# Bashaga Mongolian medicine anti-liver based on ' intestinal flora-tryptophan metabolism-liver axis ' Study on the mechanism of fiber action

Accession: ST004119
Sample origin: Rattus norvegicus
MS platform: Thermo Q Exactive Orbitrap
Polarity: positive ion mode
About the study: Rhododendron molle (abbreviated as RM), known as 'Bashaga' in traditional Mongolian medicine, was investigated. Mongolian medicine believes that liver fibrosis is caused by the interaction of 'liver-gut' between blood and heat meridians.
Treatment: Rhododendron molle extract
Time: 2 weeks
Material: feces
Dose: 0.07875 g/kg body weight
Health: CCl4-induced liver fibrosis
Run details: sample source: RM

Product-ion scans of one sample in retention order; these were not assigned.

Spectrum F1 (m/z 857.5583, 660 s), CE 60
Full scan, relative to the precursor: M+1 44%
++++ (over 50%):
857.5576
+ (up to 5%):
83.0110	111.0420	127.0366	139.0716	155.0677	165.0911	243.1209	247.2925	536.2551

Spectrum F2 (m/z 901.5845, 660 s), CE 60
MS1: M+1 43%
++++ (over 50%):
901.5853
+ (up to 5%):
84.9320	109.9657	111.0418	127.0370	142.1284	150.8172	155.0679	171.0627	199.0942	243.1189	359.1574	413.3272	462.0531

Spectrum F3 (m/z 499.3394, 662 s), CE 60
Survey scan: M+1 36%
++++ (over 50%):
499.3352
+ (up to 5%):
101.9988	124.8627	143.1141	159.9843	170.8522	481.3253

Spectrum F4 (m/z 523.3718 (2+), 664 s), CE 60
++++ (over 50%):
89.0603	91.0549	121.0650
+++ (20 to 50%):
73.0292	87.0445	93.0704	95.0496	133.0859
++ (5 to 20%):
85.1017	92.3062	103.0546	105.0701	165.0908	177.1119

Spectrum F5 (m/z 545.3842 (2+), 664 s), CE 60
++++ (over 50%):
89.0603
+++ (20 to 50%):
87.0445	91.0549	93.0704	95.0497	121.0651	133.0861
++ (5 to 20%):
85.1017	92.3073	105.0704	119.0858	165.0911	177.1121	289.2534

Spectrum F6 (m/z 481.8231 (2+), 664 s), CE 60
++++ (over 50%):
71.0863	89.0603	777.4197
+++ (20 to 50%):
73.0292	85.1017	91.0547	92.3034	133.0859	769.5077	778.4280	945.6033
++ (5 to 20%):
105.0707	525.2886	946.6175

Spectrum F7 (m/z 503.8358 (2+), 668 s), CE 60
++++ (over 50%):
89.0603	821.4486
+++ (20 to 50%):
71.0863	85.1018	91.0549	121.0651	133.0859	146.0969	180.1281	613.3384	822.4496
++ (5 to 20%):
87.0447	813.5167	989.6334

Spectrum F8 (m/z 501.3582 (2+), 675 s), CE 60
++++ (over 50%):
89.0603	121.0651
+++ (20 to 50%):
71.0863	87.0447	91.0548	93.0705	95.0497	133.0860
++ (5 to 20%):
73.0291	85.1018	103.0545	147.0804	165.0908	177.1120

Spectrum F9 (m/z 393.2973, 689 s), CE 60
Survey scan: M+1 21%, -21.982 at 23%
++++ (over 50%):
393.2970
++ (5 to 20%):
69.0704	81.0706	199.9078	281.1733	281.7577

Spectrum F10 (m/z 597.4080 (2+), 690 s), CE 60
++++ (over 50%):
309.2784
+++ (20 to 50%):
87.0446	89.0603
++ (5 to 20%):
83.0499	83.0862	93.0706	95.0860	97.1017	99.0445	111.0442	133.0860	310.2825
+ (up to 5%):
95.0498	155.0700

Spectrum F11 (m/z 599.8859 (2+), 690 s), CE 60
++++ (over 50%):
309.2786	873.4647
+++ (20 to 50%):
87.0448	89.0603	99.0446	874.4695
++ (5 to 20%):
83.0862	92.3050	93.0703	95.0862	133.0861	310.2821	917.4699	961.6010

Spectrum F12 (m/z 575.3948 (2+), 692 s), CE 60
++++ (over 50%):
309.2785
+++ (20 to 50%):
81.0706	87.0447	89.0602	95.0860	99.0445	133.0861
++ (5 to 20%):
83.0498	83.0862	91.0549	93.0704	109.1014	111.0445	310.2817

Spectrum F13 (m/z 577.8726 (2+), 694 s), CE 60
++++ (over 50%):
309.2784	829.4368
+++ (20 to 50%):
81.0705	89.0604	95.0861	830.4376
++ (5 to 20%):
83.0861	87.0446	92.3044	93.0703	99.0445	310.2815	873.4426	1005.6179

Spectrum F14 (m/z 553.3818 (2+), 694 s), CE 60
++++ (over 50%):
309.2785
+++ (20 to 50%):
81.0705	89.0603	313.1806
++ (5 to 20%):
79.0550	83.0863	87.0447	91.0578	95.0862	99.0445	133.0859	225.0420	310.2820	355.0680

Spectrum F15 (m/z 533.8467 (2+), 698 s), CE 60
++++ (over 50%):
309.2787	741.3866
+++ (20 to 50%):
79.0549	81.0705	95.0861	99.0443	742.3864	785.4135
++ (5 to 20%):
83.0861	87.0448	89.0600	93.0704	107.0857	873.5543

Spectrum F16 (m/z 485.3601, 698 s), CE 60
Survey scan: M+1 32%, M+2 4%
++++ (over 50%):
485.3603
+ (up to 5%):
53.9290	218.9620

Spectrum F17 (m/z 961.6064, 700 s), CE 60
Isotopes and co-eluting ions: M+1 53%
++++ (over 50%):
961.6058
+ (up to 5%):
84.9625	106.8464	314.2329	366.4431	586.1057	591.3488	593.1768	808.4655	921.4551

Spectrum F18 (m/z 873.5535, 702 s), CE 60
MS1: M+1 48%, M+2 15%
++++ (over 50%):
873.5542
+ (up to 5%):
97.0558	97.0624	405.3950	465.0253	550.0780

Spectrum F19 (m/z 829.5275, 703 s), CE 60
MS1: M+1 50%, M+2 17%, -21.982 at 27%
++++ (over 50%):
829.5269
+ (up to 5%):
59.0495	81.0708	246.8874	308.8628	346.7935	375.9049	729.9908	761.9713	820.1826

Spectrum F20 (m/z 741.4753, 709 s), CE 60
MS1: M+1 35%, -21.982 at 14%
++++ (over 50%):
741.4719
++ (5 to 20%):
55.0551	67.0550	699.6011
+ (up to 5%):
53.0308	72.9246	94.0310	152.0205	483.4750	521.1061	542.2571	574.8118	699.4572

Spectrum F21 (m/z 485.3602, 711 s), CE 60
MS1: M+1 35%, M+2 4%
++++ (over 50%):
485.3599
+ (up to 5%):
53.9267	53.9289	59.0501	67.0551	87.0447	145.1755	308.3174	400.4656	436.8647	439.2119

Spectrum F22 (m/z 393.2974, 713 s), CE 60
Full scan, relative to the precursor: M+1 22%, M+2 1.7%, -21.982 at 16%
++++ (over 50%):
393.2976
++ (5 to 20%):
55.0550	57.0708	67.0550	95.0858	169.0938	210.7752	281.1706	324.7282
+ (up to 5%):
55.9459	69.0708	74.9265

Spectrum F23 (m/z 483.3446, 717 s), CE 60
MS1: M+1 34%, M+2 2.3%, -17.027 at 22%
++++ (over 50%):
483.3424
+ (up to 5%):
55.0551	57.0708	59.0500	69.0706	81.0706	87.0445	116.0747	147.0565	315.7082	356.2372

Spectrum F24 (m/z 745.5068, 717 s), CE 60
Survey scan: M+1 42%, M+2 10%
++++ (over 50%):
745.5056
+ (up to 5%):
54.9884	55.0552	213.0008	295.8377	498.2988

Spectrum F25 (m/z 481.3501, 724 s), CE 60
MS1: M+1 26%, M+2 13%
++++ (over 50%):
481.3505
+ (up to 5%):
148.9526	189.1800	200.0072	329.2458	350.9626

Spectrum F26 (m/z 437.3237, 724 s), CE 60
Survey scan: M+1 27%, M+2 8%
++++ (over 50%):
437.3237
+ (up to 5%):
53.9680	55.0551	67.0550	79.0549	81.0705	91.0545	160.9243	161.1196	175.1044

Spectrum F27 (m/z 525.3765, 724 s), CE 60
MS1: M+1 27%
++++ (over 50%):
525.3781
+ (up to 5%):
55.0551	57.0709	61.0703	67.0553	73.0294	126.8558	298.0813	298.1162	315.8360	506.9489

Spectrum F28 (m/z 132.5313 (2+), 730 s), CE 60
++++ (over 50%):
89.0026	98.0078	117.9598
+++ (20 to 50%):
100.5105	118.9679	135.9702
++ (5 to 20%):
59.9311	88.0049	90.0013	97.0101	97.5120	107.0129	109.5157	115.9644

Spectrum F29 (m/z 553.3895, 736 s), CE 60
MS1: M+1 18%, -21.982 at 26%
++++ (over 50%):
313.1808
++ (5 to 20%):
64.0721	64.9050	211.9265

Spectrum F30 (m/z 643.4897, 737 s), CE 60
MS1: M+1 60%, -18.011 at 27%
++++ (over 50%):
643.4918
++ (5 to 20%):
59.0500	64.9396	67.0549	119.9222	156.9826	338.9094	606.8229
+ (up to 5%):
73.0288

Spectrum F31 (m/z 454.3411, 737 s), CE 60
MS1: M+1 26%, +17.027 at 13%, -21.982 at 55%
++++ (over 50%):
454.3434
++ (5 to 20%):
56.9189	57.0707	57.8936	67.0550	73.0291	89.0605	172.0498	305.2824

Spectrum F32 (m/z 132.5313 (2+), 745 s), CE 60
++++ (over 50%):
89.0025	98.0077	117.9598
+++ (20 to 50%):
100.5104	118.9677	135.9701
++ (5 to 20%):
59.9311	88.0048	88.5069	89.5034	97.0100	97.5120	109.5155	115.9643

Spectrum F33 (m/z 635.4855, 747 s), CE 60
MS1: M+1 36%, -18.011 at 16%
++++ (over 50%):
635.4860
+ (up to 5%):
50.8974	52.9023	60.0454	61.9666	71.0498	76.0698	83.0863	228.7844	228.9800	333.3628	394.0888	609.8132

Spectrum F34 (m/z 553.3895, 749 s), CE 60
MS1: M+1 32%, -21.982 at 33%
++++ (over 50%):
313.1808
++ (5 to 20%):
81.0711	109.9636	114.0429	128.9407	144.1389	388.2800	400.2903

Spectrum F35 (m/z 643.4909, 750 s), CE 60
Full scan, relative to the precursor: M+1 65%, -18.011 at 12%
++++ (over 50%):
643.4938
+++ (20 to 50%):
67.0549
++ (5 to 20%):
57.0706	64.0169	66.0537	72.0816	81.0706	95.0864	459.4443	479.0792	511.0274

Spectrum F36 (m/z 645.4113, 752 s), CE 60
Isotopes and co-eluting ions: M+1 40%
++++ (over 50%):
645.4120
+++ (20 to 50%):
57.0710	89.0601	327.2297
++ (5 to 20%):
57.9135	59.0500	114.0842

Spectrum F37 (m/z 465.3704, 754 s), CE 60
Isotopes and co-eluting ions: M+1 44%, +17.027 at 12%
++++ (over 50%):
465.3683
+++ (20 to 50%):
57.0707	67.0549
++ (5 to 20%):
61.0445	70.8940	88.0761	103.0552	140.0645	315.0643	447.8423

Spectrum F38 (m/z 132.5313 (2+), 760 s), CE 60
++++ (over 50%):
89.0026	98.0078	117.9598
+++ (20 to 50%):
100.5105	118.9677	135.9702
++ (5 to 20%):
59.9311	88.0049	88.5073	90.0013	97.0100	107.0129	109.5157	115.9644

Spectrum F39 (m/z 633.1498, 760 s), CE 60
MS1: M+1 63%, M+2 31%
++++ (over 50%):
633.1513
+++ (20 to 50%):
55.0550	57.0707	67.0548	81.0709	214.9840	253.9756	316.1285	552.6648	599.4945

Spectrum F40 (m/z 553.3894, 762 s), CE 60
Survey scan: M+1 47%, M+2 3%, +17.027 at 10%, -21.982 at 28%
++++ (over 50%):
313.1792
++ (5 to 20%):
57.0708	75.9467	76.9113	86.0273	163.1095	205.0503	311.6730	462.4149

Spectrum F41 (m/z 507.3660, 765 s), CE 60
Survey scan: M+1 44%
++++ (over 50%):
507.3699
++ (5 to 20%):
55.0551	57.0708	67.0550	95.0863	116.0116	217.2233	384.1790	478.1932

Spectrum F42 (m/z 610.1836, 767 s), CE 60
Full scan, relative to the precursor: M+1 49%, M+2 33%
++++ (over 50%):
91.0579
+++ (20 to 50%):
73.0476
++ (5 to 20%):
61.0112	62.9907	79.0217	114.0734	167.0556	239.0947	266.9981	268.9777	285.0094	299.0616	355.0691	418.9933

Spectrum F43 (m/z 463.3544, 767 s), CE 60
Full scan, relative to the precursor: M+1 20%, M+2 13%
++++ (over 50%):
463.3542
+++ (20 to 50%):
200.2371	311.2328
++ (5 to 20%):
57.0707	175.1097	201.2406
+ (up to 5%):
176.8873	184.0255	245.9990	273.0800	338.7455	339.2538	414.3525	445.3463

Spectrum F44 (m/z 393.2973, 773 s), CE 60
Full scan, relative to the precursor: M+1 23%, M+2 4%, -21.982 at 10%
++++ (over 50%):
393.2969
++ (5 to 20%):
281.1700	305.2190	370.3040	378.7067
+ (up to 5%):
69.0641	174.0287

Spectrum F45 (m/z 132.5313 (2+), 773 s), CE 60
++++ (over 50%):
89.0026	98.0078	117.9598
+++ (20 to 50%):
100.5105	118.9678	135.9701
++ (5 to 20%):
59.9310	88.0049	90.0012	97.0101	97.5121	107.0129	109.5156	115.9644

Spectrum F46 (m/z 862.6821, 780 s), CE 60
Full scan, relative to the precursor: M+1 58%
++++ (over 50%):
200.2373
++ (5 to 20%):
116.1437
